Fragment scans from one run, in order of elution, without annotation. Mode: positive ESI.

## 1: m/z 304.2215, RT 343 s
<pre>
(131.978,85)
(206.100,82)
(212.251,100)
(213.148,33)
(213.245,91)
(290.185,67)
</pre>

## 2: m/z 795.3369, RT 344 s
<pre>
(107.966,80)
(143.932,57)
(167.035,92)
(210.053,85)
(228.862,58)
(234.899,100)
(242.931,60)
(272.922,67)
(298.916,65)
(305.107,67)
(311.126,60)
(365.140,68)
(447.100,72)
(503.771,82)
(557.090,75)
(575.089,62)
(663.863,65)
(717.837,67)
</pre>

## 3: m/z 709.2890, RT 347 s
<pre>
(134.997,66)
(202.043,89)
(226.945,96)
(236.999,70)
(243.114,81)
(257.164,74)
(264.919,81)
(344.131,72)
(367.177,91)
(412.890,100)
(462.810,72)
(505.103,96)
(552.477,85)
(578.137,70)
(597.491,87)
(685.413,98)
(707.180,74)
(707.455,77)
</pre>

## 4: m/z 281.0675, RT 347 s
<pre>
(128.063,39)
(141.065,38)
(149.024,100)
(150.835,16)
(153.102,16)
(163.151,55)
(176.027,31)
(222.105,35)
(268.091,42)
(278.886,57)
</pre>

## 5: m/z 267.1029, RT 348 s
<pre>
(98.984,100)
(100.955,13)
(121.047,13)
(166.994,10)
(180.096,13)
(211.081,11)
(212.114,6)
(241.840,11)
</pre>

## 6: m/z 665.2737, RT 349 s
<pre>
(123.937,98)
(139.034,66)
(226.951,64)
(257.116,100)
(276.941,89)
(286.238,59)
(317.859,54)
(323.068,70)
(343.146,84)
(362.903,59)
(365.067,52)
(369.664,75)
(396.301,100)
(407.793,87)
(439.177,55)
(455.258,62)
(533.951,59)
(553.829,55)
</pre>

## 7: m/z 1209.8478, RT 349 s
<pre>
(159.021,36)
(177.029,37)
(233.099,42)
(234.094,32)
(244.942,32)
(288.202,28)
(289.155,100)
(290.154,75)
(341.158,29)
(783.656,31)
(879.496,28)
(884.023,32)
(900.478,39)
(944.025,35)
(961.290,28)
(970.772,28)
(1012.694,31)
(1102.602,32)
</pre>

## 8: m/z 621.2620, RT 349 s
<pre>
(174.060,80)
(210.919,100)
(226.954,64)
(234.182,54)
(252.984,88)
(257.930,64)
(262.924,54)
(265.960,66)
(285.942,54)
(322.850,71)
(344.921,71)
(353.292,73)
(361.153,75)
(386.939,59)
(419.870,66)
(565.118,57)
(586.373,52)
(614.081,55)
</pre>

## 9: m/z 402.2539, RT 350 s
<pre>
(152.138,9)
(156.081,12)
(163.146,16)
(215.111,16)
(243.139,18)
(277.007,11)
(282.115,7)
(282.778,25)
(283.164,16)
(283.265,100)
(284.263,46)
(296.285,15)
(316.031,14)
(342.170,20)
(343.120,14)
(343.175,11)
(359.140,14)
(383.178,14)
</pre>

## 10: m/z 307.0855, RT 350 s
<pre>
(101.953,43)
(147.077,53)
(174.123,35)
(180.093,24)
(205.021,54)
(235.039,52)
(305.151,100)
</pre>

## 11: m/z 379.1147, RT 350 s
<pre>
(113.060,26)
(127.077,29)
(158.149,25)
(171.004,28)
(172.112,32)
(175.078,28)
(177.096,33)
(179.072,100)
(181.045,34)
(187.085,31)
(197.097,35)
(198.892,26)
(203.068,36)
(209.085,28)
(214.096,26)
(215.070,34)
(293.131,26)
(360.209,32)
</pre>

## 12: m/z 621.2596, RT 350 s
<pre>
(129.955,93)
(134.999,89)
(228.994,86)
(265.950,59)
(285.169,73)
(323.992,66)
(372.236,23)
(383.030,89)
(387.879,68)
(395.195,86)
(445.329,73)
(528.936,59)
(534.775,100)
(565.123,77)
(567.050,57)
(607.809,77)
(612.450,86)
(619.370,75)
</pre>

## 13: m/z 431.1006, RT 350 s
<pre>
(101.057,27)
(125.019,20)
(153.072,23)
(154.081,27)
(159.076,23)
(169.100,40)
(171.077,25)
(171.116,21)
(172.087,28)
(182.072,25)
(187.109,33)
(188.105,22)
(197.108,29)
(213.084,21)
(215.107,24)
(243.097,100)
(244.117,22)
(424.184,22)
</pre>

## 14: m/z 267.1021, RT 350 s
<pre>
(98.984,100)
(127.081,23)
(155.046,11)
(213.066,18)
(222.108,12)
(223.115,10)
(240.980,22)
</pre>

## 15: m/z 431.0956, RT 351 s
<pre>
(131.090,32)
(140.064,35)
(148.832,33)
(155.088,37)
(159.084,32)
(169.064,33)
(169.105,53)
(182.070,66)
(187.113,47)
(197.100,57)
(198.098,54)
(215.105,65)
(228.079,50)
(229.086,32)
(243.103,100)
(244.104,74)
(283.933,35)
(389.205,34)
</pre>

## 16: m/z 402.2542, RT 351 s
<pre>
(152.946,17)
(174.176,11)
(175.031,19)
(188.919,13)
(198.890,12)
(222.176,11)
(266.054,11)
(281.073,15)
(282.711,14)
(283.062,12)
(283.263,100)
(284.215,11)
(284.264,43)
(286.289,14)
(313.119,10)
(318.161,17)
(331.211,9)
(354.179,11)
</pre>

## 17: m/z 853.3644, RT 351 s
<pre>
(107.967,51)
(234.966,54)
(235.794,100)
(243.955,77)
(270.000,55)
(302.027,65)
(327.087,46)
(343.131,54)
(357.152,46)
(365.132,69)
(497.137,46)
(525.126,68)
(542.002,57)
(570.135,51)
(609.764,47)
(622.256,53)
(710.662,49)
(807.983,47)
</pre>

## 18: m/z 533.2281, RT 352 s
<pre>
(97.990,100)
(123.079,94)
(135.002,51)
(171.012,87)
(198.991,53)
(205.024,92)
(228.074,79)
(234.957,72)
(295.036,96)
(313.003,66)
(329.251,89)
(331.142,60)
(355.105,64)
(365.197,79)
(372.928,79)
(387.926,79)
(406.180,85)
(453.942,66)
</pre>

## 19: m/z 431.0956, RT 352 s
<pre>
(145.100,28)
(154.077,37)
(169.098,23)
(172.087,35)
(173.095,43)
(179.086,23)
(182.069,36)
(187.113,34)
(197.096,100)
(198.097,24)
(200.077,26)
(213.050,24)
(215.105,26)
(225.086,25)
(228.078,35)
(243.103,90)
(244.106,24)
(261.109,21)
</pre>

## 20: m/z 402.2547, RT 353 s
<pre>
(120.883,34)
(125.012,22)
(131.001,23)
(144.946,24)
(173.032,37)
(205.101,17)
(226.091,29)
(229.073,26)
(270.903,25)
(283.263,100)
(283.977,29)
(284.279,40)
(285.707,27)
(294.940,9)
(311.283,26)
(371.024,22)
</pre>

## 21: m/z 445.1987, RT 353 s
<pre>
(140.956,94)
(147.082,65)
(152.047,82)
(197.100,73)
(201.088,55)
(243.103,90)
(248.120,94)
(252.971,59)
(258.227,90)
(259.079,92)
(261.116,100)
(331.135,78)
(341.235,39)
(357.114,84)
(357.806,71)
(363.134,80)
(365.155,82)
(393.441,65)
</pre>

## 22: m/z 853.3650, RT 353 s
<pre>
(214.968,76)
(227.128,76)
(233.933,100)
(287.874,80)
(371.150,82)
(379.913,74)
(497.137,67)
(498.989,69)
(503.163,65)
(509.810,88)
(547.739,71)
(614.175,86)
(667.451,65)
(687.081,92)
(694.802,80)
(808.013,71)
(809.004,76)
(846.447,84)
</pre>

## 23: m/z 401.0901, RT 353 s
<pre>
(110.975,38)
(136.002,33)
(227.932,31)
(259.255,4)
(269.141,34)
(283.263,100)
(284.268,33)
(296.289,42)
(334.894,9)
(342.711,14)
</pre>

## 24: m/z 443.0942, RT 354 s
<pre>
(133.108,30)
(145.099,28)
(146.101,33)
(146.171,35)
(154.078,63)
(159.114,28)
(171.080,34)
(172.082,52)
(180.866,32)
(183.075,31)
(187.107,47)
(188.129,41)
(197.094,100)
(217.153,29)
(225.093,37)
(243.104,75)
(261.126,29)
(390.179,29)
</pre>

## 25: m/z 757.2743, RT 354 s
<pre>
(164.930,75)
(189.086,89)
(243.111,68)
(244.120,87)
(288.151,83)
(331.164,66)
(337.894,74)
(357.148,75)
(365.136,75)
(381.097,72)
(423.184,83)
(455.866,100)
(461.253,68)
(461.821,75)
(524.250,79)
(611.376,74)
(623.000,79)
(755.046,66)
</pre>

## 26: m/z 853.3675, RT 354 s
<pre>
(135.073,92)
(165.923,75)
(187.088,85)
(335.878,92)
(358.918,81)
(408.191,79)
(410.192,79)
(472.788,90)
(476.195,96)
(487.963,83)
(578.721,87)
(612.735,96)
(622.394,90)
(637.706,87)
(808.012,100)
(809.030,92)
(845.035,77)
(849.304,87)
</pre>

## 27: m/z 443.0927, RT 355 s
<pre>
(141.069,15)
(143.086,18)
(156.094,18)
(159.115,16)
(169.099,40)
(172.087,38)
(173.097,22)
(175.073,17)
(182.071,33)
(187.112,51)
(188.117,14)
(197.097,33)
(200.088,21)
(215.108,31)
(216.113,16)
(225.087,15)
(243.099,100)
(244.108,24)
</pre>

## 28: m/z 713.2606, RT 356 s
<pre>
(135.001,15)
(169.084,17)
(175.036,17)
(213.110,13)
(215.105,14)
(216.816,16)
(219.128,14)
(243.946,18)
(245.104,14)
(269.207,100)
(326.864,16)
(357.140,14)
(365.147,14)
(371.174,19)
(372.159,16)
(398.892,15)
(407.176,19)
(590.196,15)
</pre>

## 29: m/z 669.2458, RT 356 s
<pre>
(180.906,70)
(192.843,67)
(214.108,74)
(219.105,68)
(237.054,59)
(268.902,62)
(272.153,59)
(272.853,68)
(299.043,58)
(303.138,71)
(371.163,61)
(372.186,91)
(419.234,64)
(420.809,59)
(499.888,58)
(573.161,83)
(613.914,100)
(667.374,58)
</pre>

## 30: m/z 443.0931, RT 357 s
<pre>
(147.047,28)
(154.077,28)
(159.081,27)
(159.119,20)
(165.074,20)
(169.103,36)
(172.087,25)
(173.096,29)
(182.073,27)
(187.113,59)
(197.095,67)
(200.082,52)
(201.091,24)
(215.105,50)
(225.091,36)
(228.079,43)
(243.102,100)
(244.106,26)
</pre>

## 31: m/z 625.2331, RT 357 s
<pre>
(98.084,100)
(122.004,81)
(133.085,67)
(142.054,69)
(161.136,78)
(170.097,72)
(199.094,76)
(200.107,84)
(202.089,95)
(290.327,79)
(304.943,67)
(375.198,76)
(377.206,72)
(472.775,67)
(492.603,66)
(554.308,74)
(567.320,66)
(622.409,71)
</pre>

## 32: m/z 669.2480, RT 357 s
<pre>
(158.963,69)
(159.971,71)
(173.095,84)
(186.085,88)
(244.105,86)
(262.963,73)
(311.298,73)
(315.186,73)
(343.150,100)
(371.146,75)
(371.185,94)
(392.195,78)
(420.254,75)
(435.224,92)
(440.893,71)
(465.206,98)
(616.322,80)
(666.449,75)
</pre>

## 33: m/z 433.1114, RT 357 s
<pre>
(145.133,29)
(158.076,31)
(159.081,29)
(169.102,24)
(173.132,22)
(180.080,24)
(187.111,22)
(189.965,24)
(197.097,21)
(198.099,22)
(226.094,29)
(229.085,22)
(243.100,100)
(245.104,22)
(311.301,22)
(314.882,22)
(387.170,26)
(405.153,21)
</pre>

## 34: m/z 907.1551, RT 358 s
<pre>
(158.967,4)
(175.057,4)
(187.112,5)
(197.095,4)
(221.080,5)
(225.088,6)
(243.946,4)
(266.086,4)
(343.154,13)
(363.889,4)
(365.135,30)
(366.146,8)
(460.697,4)
(465.188,100)
(466.187,47)
(467.196,9)
(483.194,4)
(520.847,4)
</pre>

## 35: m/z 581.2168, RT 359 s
<pre>
(139.046,76)
(146.062,100)
(156.075,95)
(170.089,91)
(215.084,75)
(250.956,62)
(287.165,91)
(387.217,62)
(451.487,91)
(471.058,69)
(500.185,82)
(514.273,75)
(517.582,84)
(521.838,78)
(544.149,78)
(560.072,71)
(578.424,65)
(579.391,75)
</pre>

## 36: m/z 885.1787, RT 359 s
<pre>
(146.094,7)
(171.114,9)
(173.089,8)
(187.110,10)
(197.095,10)
(215.106,10)
(225.089,7)
(226.092,9)
(228.787,7)
(243.100,100)
(244.105,28)
(245.107,8)
(261.114,15)
(343.149,12)
(357.149,17)
(361.165,10)
(362.169,8)
(465.195,7)
</pre>

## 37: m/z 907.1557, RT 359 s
<pre>
(162.859,4)
(224.207,4)
(225.089,4)
(255.010,4)
(301.332,5)
(340.897,4)
(343.151,13)
(359.129,4)
(365.138,15)
(366.137,4)
(371.161,4)
(411.015,4)
(465.188,100)
(466.191,36)
(467.188,13)
(467.234,6)
(483.200,9)
(802.747,5)
</pre>

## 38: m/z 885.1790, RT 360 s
<pre>
(147.053,9)
(171.087,12)
(171.121,10)
(225.092,20)
(243.101,100)
(244.108,34)
(245.107,9)
(281.100,9)
(343.153,38)
(344.159,9)
(357.140,18)
(359.135,11)
(361.166,12)
(373.150,12)
(442.139,11)
(465.191,10)
(553.708,10)
(859.362,11)
</pre>

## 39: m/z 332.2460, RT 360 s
<pre>
(108.090,25)
(132.090,34)
(163.070,33)
(185.141,36)
(198.102,28)
(213.153,32)
(219.977,25)
(233.881,22)
(240.267,100)
(240.292,52)
(241.277,31)
(277.133,31)
(307.154,43)
(307.182,34)
(325.947,4)
</pre>

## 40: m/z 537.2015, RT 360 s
<pre>
(171.067,88)
(188.069,65)
(197.092,75)
(227.089,62)
(250.996,54)
(271.162,58)
(273.731,77)
(287.138,100)
(297.327,73)
(300.031,69)
(303.128,77)
(333.958,75)
(355.885,69)
(370.935,63)
(371.167,77)
(516.188,67)
(534.365,69)
(535.322,81)
</pre>

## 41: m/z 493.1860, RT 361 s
<pre>
(117.863,84)
(149.101,81)
(150.102,56)
(171.061,56)
(177.172,63)
(180.997,71)
(187.033,63)
(194.019,73)
(207.046,56)
(253.135,77)
(260.121,56)
(351.114,58)
(383.162,92)
(384.141,58)
(400.109,100)
(419.173,68)
(440.190,84)
(490.352,94)
</pre>

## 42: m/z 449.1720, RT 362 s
<pre>
(140.142,59)
(156.950,100)
(215.037,86)
(240.986,76)
(246.114,54)
(255.971,68)
(288.063,63)
(311.023,61)
(316.119,58)
(351.125,75)
(369.151,56)
(378.203,59)
(394.172,58)
(405.165,69)
(419.177,63)
(421.225,68)
(423.161,64)
(440.190,58)
</pre>

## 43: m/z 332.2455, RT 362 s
<pre>
(240.266,100)
(265.723,5)
(291.967,5)
</pre>

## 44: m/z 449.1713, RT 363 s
<pre>
(113.134,63)
(156.095,59)
(159.076,45)
(197.094,60)
(199.100,45)
(201.093,57)
(231.098,48)
(254.990,51)
(273.007,48)
(291.026,73)
(303.176,53)
(369.140,51)
(383.161,100)
(409.181,47)
(419.178,77)
(442.193,52)
(447.221,47)
(447.343,69)
</pre>

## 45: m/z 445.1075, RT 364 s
<pre>
(143.085,14)
(145.101,28)
(148.005,12)
(156.068,12)
(157.104,24)
(159.114,12)
(160.119,15)
(170.108,23)
(182.069,14)
(187.110,32)
(197.094,33)
(198.090,12)
(200.084,12)
(203.139,13)
(215.109,20)
(225.090,17)
(228.073,18)
(243.100,100)
</pre>

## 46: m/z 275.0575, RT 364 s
<pre>
(136.051,6)
(163.040,9)
(174.067,10)
(180.087,6)
(181.052,8)
(189.053,11)
(205.050,32)
(206.049,6)
(207.064,13)
(217.050,100)
(217.084,8)
(218.052,23)
(219.067,12)
(227.069,7)
(231.065,9)
(243.100,8)
(245.078,34)
(259.096,18)
</pre>

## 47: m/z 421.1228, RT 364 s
<pre>
(129.985,44)
(140.998,34)
(146.981,46)
(149.016,32)
(196.145,27)
(203.051,34)
(211.058,39)
(221.057,100)
(229.105,34)
(233.099,30)
(255.004,27)
(260.002,35)
(280.233,38)
(299.287,36)
(309.120,44)
(321.140,33)
(419.148,32)
(419.295,27)
</pre>

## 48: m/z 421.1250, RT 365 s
<pre>
(141.088,20)
(146.981,78)
(147.985,20)
(149.963,17)
(203.044,49)
(221.017,19)
(221.052,43)
(221.121,20)
(222.049,23)
(225.092,22)
(241.069,19)
(313.066,21)
(321.142,100)
(322.140,21)
(357.143,18)
(364.280,18)
(377.224,19)
(380.707,21)
</pre>

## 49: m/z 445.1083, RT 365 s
<pre>
(145.099,17)
(154.075,15)
(159.079,19)
(170.102,18)
(172.087,25)
(182.073,22)
(187.077,15)
(187.111,36)
(197.093,90)
(198.101,20)
(215.107,19)
(228.078,28)
(243.101,100)
(244.096,32)
(261.109,22)
(363.153,17)
(389.723,16)
(401.152,15)
</pre>

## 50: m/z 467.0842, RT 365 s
<pre>
(112.030,77)
(113.064,91)
(126.982,71)
(133.981,75)
(139.158,84)
(141.123,73)
(169.099,68)
(201.087,100)
(225.230,61)
(247.067,88)
(309.036,70)
(313.076,71)
(343.178,80)
(355.119,91)
(368.100,77)
(419.177,75)
(420.182,71)
(420.306,68)
</pre>

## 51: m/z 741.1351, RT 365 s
<pre>
(143.085,5)
(197.094,10)
(209.998,6)
(215.102,7)
(225.095,8)
(228.041,6)
(243.091,6)
(297.111,7)
(343.152,23)
(367.081,6)
(367.145,11)
(466.186,6)
(467.203,100)
(468.207,31)
(468.288,5)
(469.200,11)
(485.220,6)
(738.522,7)
</pre>

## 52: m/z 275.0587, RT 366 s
<pre>
(149.022,3)
(163.039,4)
(164.046,3)
(177.054,3)
(187.038,3)
(189.053,6)
(205.049,27)
(217.050,100)
(218.052,9)
(219.063,4)
(230.057,3)
(231.065,4)
(241.085,5)
(243.065,4)
(243.100,6)
(244.072,3)
(245.081,15)
(259.096,5)
</pre>

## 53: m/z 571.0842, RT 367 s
<pre>
(122.927,8)
(129.937,8)
(226.756,8)
(270.762,7)
(273.191,10)
(275.128,15)
(294.216,8)
(297.110,100)
(297.149,9)
(298.119,30)
(299.113,8)
(331.078,9)
(332.098,9)
(350.108,9)
(354.913,8)
(371.166,9)
(372.156,12)
(399.114,8)
</pre>

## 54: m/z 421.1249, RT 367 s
<pre>
(133.101,41)
(146.981,79)
(158.076,64)
(196.095,46)
(203.048,47)
(217.062,35)
(221.057,61)
(258.083,36)
(280.996,57)
(291.013,46)
(292.008,33)
(313.958,38)
(321.143,100)
(331.078,52)
(337.799,40)
(341.224,36)
(419.189,31)
(419.248,47)
</pre>

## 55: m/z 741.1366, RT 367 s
<pre>
(194.974,17)
(228.038,17)
(243.101,24)
(265.091,13)
(281.070,13)
(296.105,14)
(297.110,16)
(343.154,34)
(344.165,16)
(347.354,13)
(371.161,17)
(374.732,13)
(399.218,15)
(465.173,15)
(466.727,14)
(467.202,100)
(468.207,40)
(486.216,18)
</pre>

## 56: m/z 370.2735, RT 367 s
<pre>
(104.062,17)
(105.065,19)
(106.092,20)
(131.056,17)
(142.159,100)
(167.061,19)
(173.124,17)
(199.038,17)
(202.174,45)
(216.989,17)
(235.127,19)
(290.989,23)
(294.004,18)
(302.954,29)
(317.966,20)
(325.326,18)
(361.032,18)
(368.416,18)
</pre>

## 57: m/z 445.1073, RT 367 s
<pre>
(125.036,15)
(136.091,14)
(141.069,18)
(144.089,14)
(147.048,15)
(153.082,14)
(156.090,14)
(169.101,34)
(173.096,22)
(181.064,17)
(182.070,34)
(187.110,19)
(197.095,31)
(200.081,38)
(215.103,24)
(225.089,19)
(243.100,100)
(244.105,27)
</pre>

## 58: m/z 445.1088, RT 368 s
<pre>
(130.079,15)
(131.090,19)
(155.086,14)
(158.072,18)
(159.078,16)
(169.099,27)
(172.089,15)
(173.094,19)
(184.085,14)
(187.112,33)
(197.095,27)
(201.090,15)
(215.105,12)
(225.089,16)
(243.102,100)
(244.101,16)
(365.145,12)
(419.177,14)
</pre>

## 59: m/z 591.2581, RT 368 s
<pre>
(119.091,100)
(149.024,92)
(164.905,61)
(198.099,92)
(209.157,76)
(225.147,94)
(233.133,86)
(244.036,94)
(260.092,78)
(315.197,90)
(329.019,67)
(371.161,80)
(394.978,63)
(421.315,73)
(453.239,92)
(520.411,69)
(568.810,88)
(576.334,86)
</pre>

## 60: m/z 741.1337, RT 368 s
<pre>
(96.047,34)
(228.039,38)
(265.094,38)
(280.983,30)
(319.095,31)
(344.160,49)
(367.141,37)
(369.140,35)
(371.157,43)
(456.401,30)
(467.200,100)
(468.211,53)
(486.228,39)
(583.341,31)
(591.192,38)
(701.154,34)
(717.303,30)
(737.548,30)
</pre>

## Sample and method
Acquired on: maXis
Study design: A library of natural product phytochemical standards was analysed by LC-MS/MS to build spectral library entries. Each well holds a pooled mixture of compounds from one library plate row, with no biological comparison.
Sample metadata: run type: standard; material: Cyclo(tryptophyltryptophyl); extract: methanol; method: Bruker maXis qTOF, C18, positive ESI, data-dependent MS/MS
Study: Pretwick Phytochemical Library (NIH)
MassIVE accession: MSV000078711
